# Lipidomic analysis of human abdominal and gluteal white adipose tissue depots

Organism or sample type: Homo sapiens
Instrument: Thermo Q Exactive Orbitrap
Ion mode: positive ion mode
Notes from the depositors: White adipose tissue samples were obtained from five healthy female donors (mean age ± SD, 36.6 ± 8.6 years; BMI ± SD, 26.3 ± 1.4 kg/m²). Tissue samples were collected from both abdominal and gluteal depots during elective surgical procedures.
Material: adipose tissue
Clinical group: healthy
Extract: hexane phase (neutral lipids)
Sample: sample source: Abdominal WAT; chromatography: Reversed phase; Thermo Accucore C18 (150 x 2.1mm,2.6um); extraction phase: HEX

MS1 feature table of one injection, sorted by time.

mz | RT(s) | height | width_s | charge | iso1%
649.481 | 809 | 2.9e5 | 24 | - | -
677.494 | 809 | 2.7e5 | 11 | - | -
753.487 | 809 | 2.5e5 | 11 | - | -
683.500 | 809 | 2.4e5 | 11 | - | -
666.567 | 809 | 2.0e5 | 19 | - | -
273.262 | 809 | 1.4e5 | 384 | - | -
352.246 | 809 | 1.3e5 | 327 | - | -
717.564 | 809 | 1.2e5 | 37 | - | -
836.771 | 809 | 1.0e5 | 252 | - | -
783.612 | 809 | 9.3e4 | 19 | - | -
682.364 | 809 | 8.6e4 | 40 | - | -
429.261 | 809 | 8.4e4 | 166 | - | -
906.846 | 809 | 8.2e4 | 236 | - | -
661.520 | 811 | 1.6e6 | 11 | 1 | 40
313.274 | 811 | 1.2e6 | 16 | 1 | 20
656.562 | 811 | 9.3e5 | 11 | - | -
703.568 | 811 | 5.7e5 | 11 | - | -
595.530 | 811 | 4.7e5 | 13 | - | -
521.382 | 811 | 3.2e5 | 201 | - | -
529.462 | 811 | 1.9e5 | 13 | - | -
1007.789 | 811 | 1.7e5 | 11 | - | -
798.682 | 811 | 1.1e5 | 19 | - | -
743.580 | 811 | 9.8e4 | 13 | - | -
724.609 | 814 | 2.1e5 | 730 | - | -
425.366 | 814 | 8.5e4 | 187 | - | -
586.542 | 817 | 9.3e5 | 16 | - | -
607.471 | 817 | 3.0e5 | 11 | - | -
551.504 | 817 | 1.8e5 | 19 | - | -
299.062 | 817 | 1.4e5 | 11 | - | -
385.210 | 817 | 1.1e5 | 316 | - | -
272.945 | 817 | 1.0e5 | 311 | - | -
601.522 | 817 | 9.3e4 | 21 | - | -
837.738 | 817 | 9.1e4 | 104 | - | -
659.481 | 819 | 2.7e5 | 11 | - | -
358.201 | 822 | 2.3e5 | 384 | - | -
508.510 | 825 | 3.0e5 | 11 | - | -
996.311 | 825 | 2.8e5 | 8 | - | -
936.824 | 825 | 1.8e5 | 11 | - | -
785.627 | 825 | 1.2e5 | 19 | - | -
804.672 | 825 | 7.3e4 | 24 | - | -
272.259 | 827 | 7.4e5 | 469 | - | -
369.125 | 827 | 4.8e5 | 455 | - | -
780.671 | 827 | 3.1e5 | 45 | 1 | 48
411.399 | 827 | 2.8e5 | 11 | - | -
806.688 | 827 | 2.1e5 | 86 | 1 | 51
420.319 | 827 | 1.3e5 | 80 | - | -
464.374 | 827 | 1.2e5 | 310 | - | -
698.593 | 827 | 1.1e5 | 80 | - | -
459.303 | 827 | 1.1e5 | 324 | - | -
727.628 | 827 | 1.1e5 | 104 | - | -
301.293 | 827 | 9.1e4 | 56 | - | -
752.640 | 830 | 3.4e5 | 620 | - | -
626.573 | 830 | 3.1e5 | 13 | 1 | 43
631.528 | 830 | 2.3e5 | 13 | - | -
730.599 | 830 | 2.2e5 | 11 | - | -
428.426 | 830 | 2.1e5 | 11 | - | -
655.336 | 830 | 1.3e5 | 389 | - | -
694.598 | 830 | 1.1e5 | 11 | - | -
396.907 | 830 | 7.8e4 | 67 | - | -
330.264 | 830 | 7.7e4 | 27 | - | -
446.888 | 830 | 7.6e4 | 104 | - | -
375.322 | 830 | 7.6e4 | 21 | - | -
560.472 | 830 | 7.4e4 | 11 | - | -
252.050 | 830 | 6.9e4 | 21 | - | -
371.327 | 830 | 6.6e4 | 16 | - | -
646.614 | 833 | 5.5e5 | 11 | 1 | 45
668.596 | 833 | 3.4e5 | 11 | - | -
832.704 | 833 | 2.0e5 | 19 | - | -
602.573 | 833 | 1.5e5 | 11 | - | -
578.588 | 835 | 1.4e6 | 13 | 1 | 43
600.571 | 835 | 4.8e5 | 11 | - | -
437.346 | 835 | 3.5e5 | 378 | - | -
726.624 | 835 | 2.4e5 | 51 | - | -
820.702 | 835 | 1.4e5 | 32 | 1 | 66
837.659 | 835 | 1.1e5 | 62 | - | -
792.672 | 838 | 1.3e6 | 24 | 1 | 53
797.627 | 838 | 9.7e5 | 19 | 1 | 54
675.497 | 838 | 6.2e5 | 16 | 1 | 43
683.602 | 838 | 3.2e5 | 19 | - | -
813.602 | 838 | 2.1e5 | 19 | 1 | 60
605.513 | 838 | 1.5e5 | 11 | - | -
853.730 | 838 | 7.6e4 | 19 | - | -
857.684 | 841 | 9.7e4 | 16 | - | -
549.488 | 841 | 9.5e4 | 13 | - | -
771.612 | 843 | 1.3e6 | 21 | 1 | 54
787.586 | 843 | 2.6e5 | 24 | 1 | 54
269.227 | 843 | 1.9e5 | 19 | - | -
566.551 | 843 | 1.8e5 | 11 | - | -
269.248 | 843 | 9.3e4 | 316 | - | -
306.852 | 843 | 7.0e4 | 43 | - | -
633.507 | 846 | 1.4e6 | 13 | 1 | 39
727.528 | 846 | 4.7e5 | 16 | - | -
745.596 | 846 | 3.8e5 | 24 | 1 | 40
734.628 | 846 | 3.7e5 | 19 | 1 | 51
657.586 | 846 | 1.6e5 | 37 | - | -
831.666 | 846 | 1.1e5 | 16 | - | -
317.886 | 846 | 9.5e4 | 72 | - | -
579.582 | 849 | 3.1e5 | 11 | - | -
826.713 | 849 | 1.4e5 | 13 | - | -
502.375 | 849 | 9.8e4 | 206 | - | -
852.729 | 849 | 9.5e4 | 21 | - | -
862.788 | 849 | 8.7e4 | 257 | - | -
265.180 | 849 | 8.2e4 | 75 | - | -
681.998 | 849 | 8.1e4 | 64 | - | -
647.403 | 851 | 1.4e6 | 13 | 1 | 43
685.437 | 851 | 9.2e5 | 22 | 1 | 38
740.640 | 851 | 6.4e5 | 22 | 1 | 45
647.505 | 851 | 5.4e5 | 11 | - | -
399.179 | 851 | 3.7e5 | 284 | - | -
647.532 | 851 | 3.7e5 | 11 | - | -
904.832 | 851 | 3.5e5 | 778 | - | -
755.654 | 851 | 3.1e5 | 11 | - | -
777.639 | 851 | 2.8e5 | 16 | - | -
642.567 | 851 | 2.3e5 | 13 | - | -
314.147 | 851 | 2.1e5 | 343 | - | -
290.867 | 851 | 1.1e5 | 155 | - | -
761.569 | 851 | 1.1e5 | 32 | - | -
257.190 | 851 | 1.0e5 | 316 | - | -
252.997 | 851 | 9.9e4 | 99 | - | -
571.461 | 851 | 9.4e4 | 171 | - | -
372.167 | 851 | 9.4e4 | 311 | - | -
461.830 | 851 | 9.0e4 | 38 | - | -
469.394 | 851 | 8.6e4 | 107 | - | -
917.800 | 851 | 8.2e4 | 51 | - | -
279.180 | 851 | 8.2e4 | 287 | - | -
312.253 | 851 | 8.2e4 | 265 | - | -
268.199 | 851 | 7.7e4 | 19 | - | -
353.269 | 851 | 7.6e4 | 75 | - | -
453.166 | 851 | 7.5e4 | 30 | - | -
860.596 | 851 | 7.4e4 | 43 | - | -
614.567 | 851 | 7.4e4 | 16 | - | -
701.512 | 854 | 1.2e6 | 11 | 1 | 44
436.343 | 854 | 1.1e6 | 384 | - | -
429.241 | 854 | 9.4e5 | 83 | 1 | 30
708.612 | 854 | 9.3e5 | 13 | 1 | 51
701.409 | 854 | 8.5e5 | 16 | 1 | 47
732.613 | 854 | 4.9e5 | 27 | 1 | 48
681.421 | 854 | 3.2e5 | 19 | 1 | 47
351.100 | 854 | 2.8e5 | 134 | - | -
626.573 | 854 | 2.2e5 | 11 | - | -
737.571 | 854 | 2.2e5 | 30 | - | -
317.115 | 854 | 1.3e5 | 54 | - | -
901.806 | 854 | 1.2e5 | 324 | - | -
383.316 | 854 | 1.0e5 | 11 | - | -
464.895 | 854 | 9.8e4 | 604 | - | -
442.125 | 854 | 9.7e4 | 110 | - | -
495.835 | 854 | 9.2e4 | 88 | - | -
454.294 | 854 | 8.8e4 | 78 | - | -
426.842 | 854 | 8.7e4 | 67 | - | -
561.110 | 854 | 8.1e4 | 64 | - | -
301.293 | 854 | 7.4e4 | 22 | - | -
615.489 | 854 | 6.9e4 | 48 | - | -
558.858 | 854 | 6.8e4 | 56 | - | -
620.598 | 857 | 7.1e5 | 14 | 1 | 46
594.582 | 857 | 2.9e5 | 11 | - | -
616.565 | 857 | 1.8e5 | 11 | - | -
259.191 | 857 | 9.2e4 | 216 | - | -
377.327 | 857 | 8.8e4 | 279 | - | -
378.901 | 857 | 8.0e4 | 67 | - | -
532.882 | 857 | 7.9e4 | 40 | - | -
514.877 | 857 | 7.7e4 | 59 | - | -
330.337 | 857 | 7.5e4 | 32 | - | -
422.327 | 860 | 1.4e5 | 335 | - | -
270.279 | 860 | 1.3e5 | 163 | - | -
392.265 | 860 | 1.1e5 | 225 | - | -
930.776 | 860 | 9.4e4 | 32 | - | -
644.496 | 860 | 8.8e4 | 54 | - | -
536.167 | 862 | 1.1e5 | 153 | - | -
385.873 | 862 | 8.5e4 | 72 | - | -
395.289 | 862 | 7.4e4 | 24 | - | -
765.556 | 865 | 4.4e5 | 11 | - | -
260.993 | 865 | 2.3e5 | 11 | - | -
505.864 | 865 | 1.7e5 | 570 | - | -
330.264 | 865 | 6.0e4 | 19 | - | -
782.583 | 868 | 7.2e5 | 13 | 1 | 41
787.539 | 868 | 3.5e5 | 11 | - | -
358.854 | 868 | 8.3e4 | 134 | - | -
817.573 | 868 | 6.8e4 | 19 | - | -
642.567 | 870 | 2.4e5 | 29 | - | -
391.108 | 870 | 8.4e4 | 54 | - | -
563.822 | 870 | 6.8e4 | 11 | - | -
307.857 | 870 | 6.5e4 | 19 | - | -
414.183 | 873 | 8.0e4 | 83 | - | -
720.615 | 876 | 1.9e5 | 24 | - | -
309.205 | 876 | 1.2e5 | 384 | - | -
559.518 | 876 | 1.1e5 | 126 | - | -
696.578 | 876 | 8.6e4 | 32 | - | -
337.235 | 876 | 7.8e4 | 27 | - | -
671.560 | 878 | 4.4e5 | 11 | 1 | 42
725.571 | 878 | 1.3e5 | 21 | - | -
666.605 | 881 | 5.3e5 | 16 | 1 | 46
668.584 | 881 | 5.0e5 | 24 | 1 | 42
673.539 | 881 | 2.8e5 | 24 | 1 | 48
336.129 | 881 | 1.6e5 | 378 | - | -
311.257 | 881 | 8.7e4 | 102 | - | -
694.599 | 884 | 4.4e5 | 27 | 1 | 42
699.554 | 884 | 2.6e5 | 27 | 1 | 57
299.110 | 884 | 2.3e5 | 207 | - | -
782.687 | 884 | 1.6e5 | 56 | - | -
820.703 | 884 | 1.2e5 | 16 | - | -
787.642 | 884 | 1.0e5 | 37 | - | -
289.274 | 884 | 9.1e4 | 46 | - | -
825.659 | 884 | 9.0e4 | 11 | - | -
456.141 | 884 | 7.9e4 | 13 | - | -
919.816 | 884 | 6.6e4 | 21 | - | -
441.298 | 886 | 3.7e5 | 202 | - | -
417.346 | 886 | 1.1e5 | 153 | - | -
811.643 | 889 | 1.5e5 | 59 | - | -
394.302 | 889 | 1.4e5 | 321 | - | -
550.418 | 889 | 7.8e4 | 27 | - | -
889.691 | 889 | 7.4e4 | 35 | - | -
522.385 | 889 | 7.0e4 | 43 | - | -
677.513 | 892 | 5.6e5 | 16 | 1 | 46
508.546 | 892 | 2.8e5 | 11 | - | -
439.151 | 892 | 1.7e5 | 581 | - | -
349.060 | 892 | 1.0e5 | 126 | - | -
705.531 | 892 | 9.3e4 | 19 | - | -
884.737 | 892 | 8.4e4 | 27 | - | -
765.645 | 892 | 7.9e4 | 21 | - | -
763.586 | 894 | 1.3e5 | 29 | - | -
858.720 | 894 | 1.2e5 | 48 | - | -
911.727 | 894 | 1.0e5 | 16 | - | -
795.691 | 894 | 9.1e4 | 13 | - | -
872.772 | 894 | 8.8e4 | 295 | - | -
719.855 | 894 | 7.3e4 | 62 | - | -
632.635 | 897 | 1.2e6 | 13 | 1 | 49
638.657 | 897 | 6.8e5 | 13 | 1 | 48
839.674 | 897 | 6.4e5 | 45 | 1 | 59
654.617 | 897 | 4.7e5 | 11 | - | -
744.614 | 897 | 3.0e5 | 19 | 1 | 44
605.550 | 897 | 2.5e5 | 11 | - | -
758.630 | 897 | 2.3e5 | 19 | - | -
341.305 | 897 | 2.2e5 | 53 | - | -
713.535 | 897 | 1.8e5 | 11 | - | -
631.555 | 897 | 1.7e5 | 11 | - | -
749.570 | 897 | 1.6e5 | 11 | - | -
690.558 | 897 | 1.1e5 | 11 | - | -
855.647 | 897 | 8.8e4 | 11 | - | -
915.707 | 897 | 7.3e4 | 24 | - | -
834.719 | 900 | 6.8e5 | 53 | 1 | 64
634.615 | 900 | 2.8e5 | 11 | - | -
808.703 | 902 | 5.5e5 | 21 | 1 | 59
813.659 | 902 | 5.4e5 | 16 | 1 | 56
490.870 | 902 | 1.2e5 | 273 | - | -
619.528 | 905 | 8.7e5 | 13 | 1 | 42
614.573 | 905 | 3.7e5 | 13 | - | -
328.012 | 905 | 6.8e4 | 21 | - | -
906.260 | 908 | 1.7e6 | 13 | 1 | 87
860.735 | 908 | 6.4e5 | 69 | 1 | 59
659.483 | 908 | 1.1e5 | 134 | - | -
411.120 | 908 | 1.0e5 | 324 | - | -
702.538 | 908 | 9.9e4 | 115 | - | -
865.690 | 910 | 5.7e5 | 67 | 1 | 58
648.630 | 910 | 5.5e5 | 13 | 1 | 44
878.746 | 910 | 1.7e5 | 35 | 1 | 70
328.358 | 910 | 8.1e4 | 110 | - | -
698.593 | 913 | 7.6e4 | 13 | - | -
729.545 | 916 | 1.3e6 | 29 | 1 | 47
755.560 | 916 | 6.2e5 | 19 | 1 | 48
852.730 | 916 | 1.0e5 | 13 | - | -
479.262 | 916 | 9.6e4 | 118 | - | -
552.198 | 916 | 8.8e4 | 281 | - | -
709.826 | 916 | 7.7e4 | 88 | - | -
760.646 | 918 | 1.6e6 | 27 | 1 | 54
765.601 | 918 | 1.0e6 | 37 | 1 | 59
930.776 | 918 | 2.1e5 | 35 | 1 | 66
611.545 | 918 | 7.6e4 | 32 | - | -
628.601 | 921 | 1.7e6 | 11 | 1 | 43
794.687 | 921 | 3.9e5 | 24 | 1 | 54
799.642 | 921 | 2.8e5 | 21 | 1 | 63
781.576 | 921 | 2.7e5 | 24 | - | -
409.332 | 921 | 2.6e5 | 16 | - | -
904.761 | 921 | 2.5e5 | 64 | 1 | 74
778.656 | 921 | 2.2e5 | 281 | 1 | 61
822.719 | 921 | 1.1e5 | 27 | - | -
550.417 | 921 | 1.0e5 | 35 | - | -
415.106 | 921 | 1.0e5 | 324 | - | -
755.657 | 921 | 9.6e4 | 11 | - | -
455.314 | 921 | 8.4e4 | 94 | - | -
383.316 | 924 | 2.0e5 | 21 | - | -
537.572 | 924 | 1.9e5 | 13 | - | -
815.618 | 924 | 1.7e5 | 16 | - | -
939.760 | 924 | 1.3e5 | 13 | - | -
578.523 | 924 | 1.1e5 | 88 | - | -
909.718 | 924 | 9.3e4 | 27 | - | -
277.217 | 924 | 8.7e4 | 86 | - | -
285.335 | 924 | 7.5e4 | 29 | - | -
786.661 | 926 | 1.6e6 | 19 | 1 | 52
791.617 | 926 | 9.7e5 | 21 | 1 | 56
807.590 | 926 | 2.4e5 | 21 | - | -
810.662 | 926 | 1.5e5 | 11 | - | -
789.681 | 926 | 7.9e4 | 13 | - | -
768.671 | 929 | 2.2e5 | 27 | 1 | 57
773.626 | 929 | 1.8e5 | 19 | - | -
446.888 | 929 | 9.5e4 | 104 | - | -
285.243 | 929 | 8.0e4 | 19 | - | -
886.750 | 932 | 8.5e5 | 53 | 1 | 59
891.706 | 932 | 6.6e5 | 53 | 1 | 61
670.599 | 932 | 6.1e5 | 11 | 1 | 48
675.554 | 932 | 3.8e5 | 19 | 1 | 43
252.997 | 932 | 8.7e4 | 46 | - | -
661.539 | 934 | 1.6e6 | 13 | 1 | 42
784.645 | 934 | 4.0e5 | 21 | 1 | 55
789.601 | 934 | 3.1e5 | 21 | 1 | 48
677.513 | 934 | 3.0e5 | 11 | - | -
782.581 | 934 | 2.4e5 | 16 | - | -
909.794 | 934 | 1.1e5 | 32 | - | -
907.679 | 934 | 8.3e4 | 13 | - | -
648.630 | 937 | 1.1e6 | 13 | 1 | 49
804.672 | 937 | 9.5e4 | 56 | - | -
385.154 | 937 | 8.5e4 | 99 | - | -
853.691 | 937 | 7.8e4 | 13 | - | -
480.841 | 937 | 7.4e4 | 29 | - | -
622.615 | 940 | 9.4e5 | 13 | 1 | 47
644.597 | 940 | 6.8e5 | 13 | 1 | 45
269.227 | 940 | 3.4e5 | 16 | - | -
302.145 | 940 | 1.7e5 | 196 | - | -
604.604 | 940 | 1.6e5 | 11 | - | -
573.851 | 940 | 1.4e5 | 528 | - | -
853.729 | 940 | 1.1e5 | 40 | - | -
507.139 | 940 | 1.0e5 | 166 | - | -
812.677 | 942 | 8.8e5 | 48 | - | -
437.876 | 942 | 2.6e5 | 568 | - | -
722.630 | 945 | 9.0e5 | 32 | 1 | 46
536.439 | 945 | 6.1e5 | 24 | 1 | 44
817.634 | 945 | 5.5e5 | 46 | 1 | 56
727.586 | 945 | 5.5e5 | 32 | 1 | 53
833.607 | 945 | 1.5e5 | 37 | - | -
743.560 | 945 | 1.3e5 | 21 | - | -
810.663 | 948 | 2.9e5 | 13 | - | -
583.880 | 948 | 1.7e5 | 394 | - | -
644.495 | 948 | 8.2e4 | 69 | - | -
301.141 | 951 | 9.5e5 | 202 | - | -
335.126 | 951 | 7.3e5 | 202 | - | -
710.594 | 951 | 9.4e4 | 24 | - | -
696.614 | 953 | 1.2e6 | 48 | 1 | 46
701.570 | 953 | 7.6e5 | 40 | 1 | 49
717.543 | 953 | 1.3e5 | 32 | - | -
651.867 | 953 | 1.3e5 | 378 | - | -
412.854 | 953 | 1.1e5 | 152 | - | -
424.203 | 953 | 8.5e4 | 121 | - | -
393.299 | 956 | 5.6e5 | 145 | - | -
779.617 | 956 | 1.6e5 | 46 | - | -
364.343 | 956 | 8.9e4 | 319 | - | -
396.907 | 956 | 7.8e4 | 29 | - | -
810.718 | 959 | 5.5e5 | 43 | 1 | 57
815.672 | 959 | 4.4e5 | 27 | 1 | 53
753.602 | 959 | 3.4e5 | 37 | 1 | 40
642.617 | 959 | 3.3e5 | 11 | - | -
620.635 | 961 | 1.0e6 | 13 | 1 | 40
912.767 | 961 | 5.9e5 | 56 | 1 | 71
917.722 | 961 | 4.8e5 | 59 | 1 | 63
451.231 | 961 | 3.2e5 | 218 | 1 | 33
844.706 | 961 | 2.8e5 | 43 | - | -
369.888 | 961 | 1.7e5 | 669 | - | -
422.882 | 961 | 1.6e5 | 284 | - | -
943.737 | 961 | 1.1e5 | 13 | - | -
628.500 | 961 | 9.5e4 | 24 | - | -
981.279 | 964 | 1.5e6 | 13 | 1 | 89
980.278 | 964 | 1.5e6 | 13 | - | -
748.645 | 964 | 5.5e5 | 27 | 1 | 52
521.457 | 964 | 2.1e5 | 16 | - | -
493.425 | 964 | 2.0e5 | 11 | - | -
944.741 | 964 | 1.5e5 | 46 | - | -
874.749 | 964 | 1.3e5 | 40 | - | -
879.705 | 964 | 1.2e5 | 16 | - | -
671.603 | 964 | 1.1e5 | 21 | - | -
659.985 | 964 | 1.0e5 | 19 | - | -
427.847 | 964 | 9.8e4 | 150 | - | -
782.685 | 967 | 1.6e5 | 35 | - | -
284.910 | 967 | 1.0e5 | 147 | - | -
467.410 | 969 | 4.3e5 | 14 | - | -
800.563 | 969 | 1.1e5 | 22 | - | -
261.111 | 969 | 9.4e4 | 545 | - | -
932.791 | 972 | 5.2e5 | 24 | 1 | 65
883.678 | 972 | 4.2e5 | 22 | 1 | 69
439.379 | 972 | 3.9e5 | 19 | - | -
937.749 | 972 | 1.8e5 | 14 | - | -
809.706 | 972 | 1.8e5 | 27 | - | -
754.653 | 972 | 1.8e5 | 43 | - | -
465.394 | 972 | 1.5e5 | 19 | - | -
527.404 | 972 | 1.1e5 | 115 | - | -
772.645 | 975 | 1.3e6 | 14 | 1 | 55
935.709 | 975 | 3.8e5 | 19 | 1 | 61
801.681 | 975 | 1.9e5 | 24 | - | -
902.745 | 975 | 1.7e5 | 11 | - | -
529.462 | 975 | 1.5e5 | 11 | - | -
906.775 | 977 | 1.0e6 | 22 | 1 | 62
636.629 | 977 | 4.4e5 | 13 | - | -
777.601 | 977 | 4.4e5 | 14 | - | -
911.736 | 977 | 3.0e5 | 19 | 1 | 56
658.612 | 977 | 2.8e5 | 11 | - | -
857.663 | 977 | 2.6e5 | 22 | - | -
668.619 | 977 | 2.5e5 | 11 | - | -
365.106 | 977 | 2.3e5 | 458 | - | -
308.280 | 977 | 9.8e4 | 340 | - | -
795.723 | 977 | 9.8e4 | 19 | - | -
824.676 | 980 | 6.8e5 | 11 | 1 | 52
253.216 | 980 | 1.0e5 | 343 | - | -
746.630 | 983 | 1.2e6 | 14 | 1 | 57
